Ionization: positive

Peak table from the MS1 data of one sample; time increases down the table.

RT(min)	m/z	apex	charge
3.79	780.548	8.0e3	-
3.79	658.160	4.8e3	-
3.79	385.147	2.8e4	1
3.79	664.935	7.7e3	-
3.79	665.134	6.8e3	-
3.79	554.284	4.9e3	-
3.79	686.574	4.7e3	-
3.79	664.739	4.2e3	-
3.79	401.115	4.1e3	-
3.79	831.169	3.7e3	-
3.80	686.775	6.7e3	-
3.80	686.584	5.7e3	-
3.80	665.340	4.8e3	-
3.80	835.444	4.7e3	-
3.80	572.481	4.1e3	-
3.80	827.843	5.6e3	-
3.80	828.242	3.9e3	-
3.81	827.646	5.8e3	-
3.81	653.528	5.3e3	-
3.81	653.731	4.8e3	-
3.81	828.045	4.5e3	-
3.81	544.948	4.1e3	-
3.82	204.174	5.0e3	-
3.83	844.250	2.6e4	-
3.83	844.050	2.2e4	1
3.83	844.452	2.1e4	-
3.83	844.650	1.4e4	-
3.83	843.849	9.3e3	1
3.83	851.839	5.6e3	-
3.83	852.049	4.8e3	-
3.83	710.038	4.3e3	-
3.83	710.200	4.0e3	-
3.83	676.798	7.7e3	-
3.83	657.825	4.8e3	2
3.84	279.096	8.5e3	-
3.84	272.933	7.5e3	-
3.84	398.762	6.8e3	-
3.84	677.290	4.9e3	-
3.84	807.635	9.1e3	-
3.84	807.441	8.1e3	-
3.84	893.250	7.6e3	-
3.84	807.841	7.5e3	-
3.84	893.488	5.3e3	-
3.84	815.025	4.7e3	-
3.84	815.226	4.6e3	-
3.84	808.038	4.4e3	-
3.84	315.178	3.7e3	-
3.85	758.567	2.0e4	-
3.85	815.238	4.4e3	-
3.85	815.431	4.3e3	-
3.85	785.048	7.1e3	3
3.86	866.869	2.1e4	-
3.86	867.066	1.8e4	-
3.86	866.668	1.7e4	1
3.86	867.270	1.1e4	-
3.86	866.462	6.4e3	-
3.86	867.464	6.3e3	-
3.86	781.551	4.0e3	-
3.87	866.662	1.6e4	-
3.87	874.456	4.2e3	-
3.88	833.611	6.2e3	2
3.88	833.930	5.6e3	-
3.88	714.949	5.0e3	-
3.88	833.764	5.6e3	3
3.88	715.094	5.1e3	-
3.88	714.664	4.6e3	-
3.89	478.327	4.5e3	-
3.89	834.096	3.7e3	-
3.90	822.435	5.1e3	-
3.90	986.919	3.7e3	-
3.90	807.930	1.5e4	-
3.90	807.765	1.3e4	3
3.90	969.314	1.2e4	-
3.90	969.512	1.1e4	-
3.90	808.262	1.1e4	-
3.90	969.714	8.9e3	-
3.90	969.110	8.1e3	1
3.90	969.916	5.0e3	-
3.90	814.418	3.8e3	-
3.91	784.580	9.4e3	-
3.91	808.592	6.2e3	-
3.91	399.769	5.6e3	-
3.91	822.264	4.2e3	3
3.91	781.558	4.0e3	-
3.92	759.570	8.1e3	-
3.92	126.991	4.3e3	-
3.93	760.581	1.6e4	-
3.93	782.561	7.1e3	-
3.93	236.999	5.6e3	-
3.93	810.595	4.2e3	-
3.94	126.998	3.9e3	-
3.94	785.590	5.5e3	-
3.94	399.773	5.2e3	-
3.95	899.478	4.4e3	-
3.97	806.567	4.1e3	-
3.97	785.579	4.7e3	-
3.98	808.579	3.8e3	-
3.98	231.910	5.5e3	-
3.99	786.597	9.6e3	1
3.99	710.613	8.5e3	-
3.99	710.359	5.8e3	2
3.99	399.768	5.6e3	2
3.99	784.584	6.8e3	-
4.00	714.705	4.5e3	-
4.01	188.920	1.5e4	-
4.01	316.054	1.4e4	-
4.01	231.908	1.1e4	-
4.01	280.097	7.4e3	-
4.01	273.955	4.5e3	-
4.01	229.142	4.3e3	-
4.01	216.951	3.9e3	-
4.04	177.949	4.8e3	-
4.05	782.564	5.8e3	-
4.06	272.933	6.8e3	-
4.07	853.269	5.3e3	3
4.08	846.946	2.4e4	3
4.08	846.779	1.5e4	3
4.08	787.598	4.7e3	-
4.09	177.949	4.7e3	-
4.10	427.266	3.9e3	-
4.11	759.564	3.7e3	-
4.13	296.115	8.3e3	-
4.13	782.564	6.0e3	-
4.13	808.575	4.4e3	-
4.14	299.109	6.1e3	-
4.15	231.904	5.3e3	-
4.15	788.614	5.0e3	-
4.15	780.546	4.6e3	-
4.16	988.757	1.5e4	-
4.17	987.467	5.8e3	-
4.17	810.595	5.0e3	-
4.17	991.290	3.9e3	-
4.18	177.950	4.3e3	-
4.18	375.232	4.3e3	-
4.18	934.005	3.7e3	-
4.19	255.942	8.5e3	-
4.19	933.778	5.3e3	-
4.19	393.224	4.7e3	-
4.20	213.146	4.9e3	-
4.21	471.183	3.0e4	1
4.21	357.135	4.1e3	-
4.21	487.152	4.0e3	-
4.22	166.076	1.9e4	-
4.22	287.131	1.2e4	1
4.23	266.174	6.0e3	-
4.23	226.182	4.8e3	-
4.25	208.943	5.4e3	-
4.26	177.955	4.8e3	-
4.26	126.990	4.2e3	-
4.26	315.132	3.8e3	-
4.27	290.073	8.7e3	-
4.28	470.136	4.1e3	-
4.28	439.161	5.4e3	-
4.29	202.216	1.1e4	-
4.29	851.790	3.9e3	-
4.29	292.073	3.9e3	-
4.31	353.228	8.8e3	-
4.31	369.194	4.6e3	-
4.33	177.951	5.1e3	-
4.35	199.183	1.6e4	-
4.35	262.236	1.4e4	-
4.36	255.945	1.1e4	-
4.37	115.961	3.8e3	-
4.38	786.592	4.0e3	-
4.38	126.990	4.6e3	-
4.38	627.531	4.2e3	-
4.38	412.283	4.0e3	-
4.40	245.135	3.8e3	-
4.40	163.074	3.8e3	-
4.41	246.151	7.9e3	-
4.41	236.999	5.4e3	-
4.41	216.098	5.0e3	-
4.42	255.942	1.0e4	-
4.42	143.996	2.9e4	-
4.43	375.213	5.5e3	-
4.43	299.199	4.4e3	-
4.43	317.210	4.5e3	-
4.46	231.907	6.6e3	-
4.48	218.151	5.3e3	-
4.51	177.952	5.6e3	-
4.51	126.991	4.6e3	-
4.51	241.981	2.2e4	-
4.51	188.920	1.4e4	-
4.51	316.053	1.3e4	-
4.51	318.878	1.1e4	-
4.51	101.950	1.0e4	-
4.51	231.908	1.0e4	-
4.51	151.035	9.0e3	-
4.51	216.950	4.5e3	-
4.51	229.143	4.4e3	-
4.53	627.533	4.5e3	-
4.54	181.122	4.4e3	-
4.56	557.218	8.4e3	1
4.56	115.962	4.6e3	-
4.57	126.990	4.6e3	-
4.59	165.046	6.3e3	-
4.59	360.277	4.8e3	-
4.59	229.139	3.7e3	-
4.60	287.173	7.2e3	-
4.62	367.135	6.0e3	-
4.65	126.994	4.6e3	-
4.65	250.177	1.2e4	1
4.66	272.936	7.7e3	-
4.67	301.074	4.5e3	-
4.70	271.188	1.1e4	1
4.72	247.176	5.1e3	-
4.72	223.063	4.1e3	-
4.74	292.150	2.0e4	1
4.74	583.253	9.6e3	1
4.76	236.999	6.3e3	-
4.76	147.035	4.6e3	-
4.77	156.041	9.5e3	-
4.78	208.943	6.2e3	-
4.78	359.291	5.1e3	-
4.79	215.093	5.0e3	-
4.81	760.580	6.1e3	-
4.83	272.933	8.3e3	-
4.83	355.263	1.8e4	1
4.83	373.272	6.4e3	1
4.83	353.156	4.4e3	-
4.84	290.945	4.0e3	-
4.85	112.978	1.5e4	-
4.86	134.117	5.7e3	-
4.86	365.274	4.9e3	-
4.86	627.531	4.2e3	-
4.87	177.950	4.5e3	-
4.87	255.157	4.3e3	-
4.88	177.953	4.7e3	-
4.88	255.945	1.2e4	-
4.90	583.251	4.7e3	1
4.90	350.141	3.8e3	-
4.92	82.014	6.2e3	-
4.92	282.907	3.8e3	-
4.93	130.967	2.7e4	1
4.95	255.942	1.2e4	-
4.98	614.180	4.0e3	1
4.98	583.257	7.2e3	1
4.98	245.077	6.3e3	-
4.98	299.199	6.2e3	1
4.99	385.304	5.5e3	-
5.01	188.919	1.3e4	-
5.01	375.207	1.1e4	-
5.01	318.878	1.1e4	-
5.01	231.906	7.5e3	-
5.01	319.195	6.9e3	-
5.01	280.094	5.7e3	-
5.01	273.955	5.6e3	-
5.01	192.940	4.6e3	-
5.01	100.110	4.2e3	-
5.02	167.012	1.6e4	-
5.02	184.002	1.3e4	-
5.02	272.936	8.4e3	-
5.02	282.903	3.8e3	-
5.02	158.961	1.1e4	-
5.02	272.257	8.8e3	-
5.03	254.246	6.4e3	-
5.03	260.238	3.8e3	-
5.04	236.999	5.5e3	-
5.05	239.966	8.8e3	-
5.08	288.287	2.8e4	1
5.11	535.204	2.0e4	1
5.11	318.104	1.2e4	1
5.11	391.192	9.9e3	1
5.11	201.045	5.3e3	-
5.11	218.151	5.2e3	-
5.12	255.942	1.1e4	-
5.12	126.990	5.1e3	-
5.12	282.903	4.0e3	-
5.14	254.249	2.0e4	1
5.14	177.951	4.6e3	-
5.16	214.253	1.7e4	1
5.16	329.005	4.1e3	-
5.16	327.007	3.8e3	-
5.17	368.279	8.1e3	-
5.17	348.989	7.1e3	-
5.17	350.985	6.4e3	-
5.18	388.303	1.2e4	1
5.18	282.907	3.8e3	-
5.19	177.954	4.6e3	-
5.19	256.299	7.3e3	-
5.19	419.238	3.9e3	-
5.22	230.246	3.0e4	-
5.22	228.270	5.1e3	-
5.23	344.279	1.4e4	1
5.23	255.945	1.1e4	-
5.25	272.936	8.0e3	-
5.27	255.942	1.1e4	-
5.27	846.849	5.8e3	-
5.27	238.216	5.5e3	-
5.28	839.660	1.1e4	-
5.28	839.864	6.9e3	-
5.28	847.253	6.1e3	-
5.28	627.532	5.1e3	-
5.28	839.057	4.5e3	-
5.28	839.459	1.2e4	-
5.28	839.259	1.0e4	1
5.28	847.046	7.7e3	-
5.28	840.064	4.7e3	-
5.28	847.456	4.1e3	-
5.30	236.999	5.1e3	-
5.32	255.942	1.1e4	-
5.32	320.253	5.6e3	1
5.32	174.127	1.7e4	1
5.32	298.274	1.1e4	-
5.34	324.235	1.4e4	1
5.34	168.024	4.4e3	-
5.34	786.603	3.8e3	-
5.35	237.002	4.9e3	-
5.36	144.982	5.0e3	-
5.38	236.999	5.0e3	-
5.40	272.936	7.5e3	-
5.40	185.114	7.4e3	-
5.40	231.907	6.7e3	-
5.42	437.193	2.1e4	1
5.42	414.321	9.3e3	1
5.42	453.168	7.0e3	1
5.42	415.207	7.4e3	1
5.43	215.092	5.3e3	-
5.43	603.533	4.0e3	-
5.44	429.368	2.1e4	1
5.44	346.198	1.7e4	-
5.44	237.002	4.9e3	-
5.45	230.122	5.5e3	-
5.45	238.112	2.9e4	2
5.45	159.076	8.2e3	-
5.45	307.127	7.4e3	1
5.45	325.139	7.4e3	-
5.45	482.321	5.8e3	1
5.45	293.206	4.1e3	-
5.46	521.216	4.1e3	-
5.47	288.197	5.8e3	1
5.49	337.233	5.2e3	1
5.50	603.527	3.9e3	-
5.50	468.308	1.2e4	1
5.50	369.349	6.6e3	-
5.50	293.205	5.8e3	-
5.51	298.044	3.1e4	-
5.51	88.952	2.1e4	-
5.51	241.977	1.4e4	-
5.51	316.055	1.2e4	-
5.51	318.877	1.2e4	-
5.51	231.908	9.8e3	-
5.51	105.959	9.7e3	-
5.51	273.953	6.0e3	-
5.51	192.939	5.3e3	-
5.51	77.039	4.6e3	-
5.51	100.111	4.1e3	-
5.51	259.989	4.0e3	-
5.52	81.520	2.1e4	-
5.52	457.229	1.1e4	-
5.52	539.209	1.2e4	1
5.52	258.278	5.2e3	-
5.52	282.903	4.1e3	-
5.53	318.301	2.9e4	1
5.53	758.572	4.7e3	-
5.54	531.267	7.4e3	-
5.54	229.139	4.1e3	-
5.55	459.379	7.2e3	-
5.55	272.200	1.5e4	1
5.55	256.168	4.3e3	-
5.57	225.911	4.0e3	-
5.58	440.335	1.2e4	1
5.58	288.200	7.0e3	-
5.58	605.548	5.1e3	-
5.58	229.139	3.7e3	-
5.58	255.945	1.1e4	-
5.59	455.383	8.6e3	-
5.60	426.260	5.0e3	1
5.62	175.132	7.9e3	-
5.62	382.316	1.4e4	1
5.62	149.059	1.3e4	1
5.62	490.292	1.2e4	1
5.62	321.132	1.0e4	1
5.62	282.277	8.6e3	1
5.62	353.079	6.0e3	1
5.63	552.261	8.2e3	1
5.63	262.637	5.5e3	-
5.63	295.609	5.0e3	-
5.63	396.310	1.1e4	1
5.64	357.276	3.8e3	1
5.64	263.201	2.5e4	1
5.64	437.190	3.8e3	1
5.65	282.907	3.8e3	-
5.66	452.279	4.9e3	-
5.66	350.254	4.6e3	1
5.68	518.324	1.5e4	1
5.68	278.641	4.8e3	-
5.68	177.952	4.0e3	-
5.68	228.270	2.4e4	-
5.68	229.269	4.2e3	-
5.69	494.323	2.8e4	1
5.69	232.930	6.5e3	-
5.69	542.323	4.6e3	1
5.70	399.767	4.1e3	-
5.70	177.956	3.8e3	-
5.71	272.936	7.1e3	-
5.71	266.284	7.5e3	1
5.72	284.292	2.7e4	1
5.72	282.583	1.2e4	-
5.72	384.239	5.4e3	-
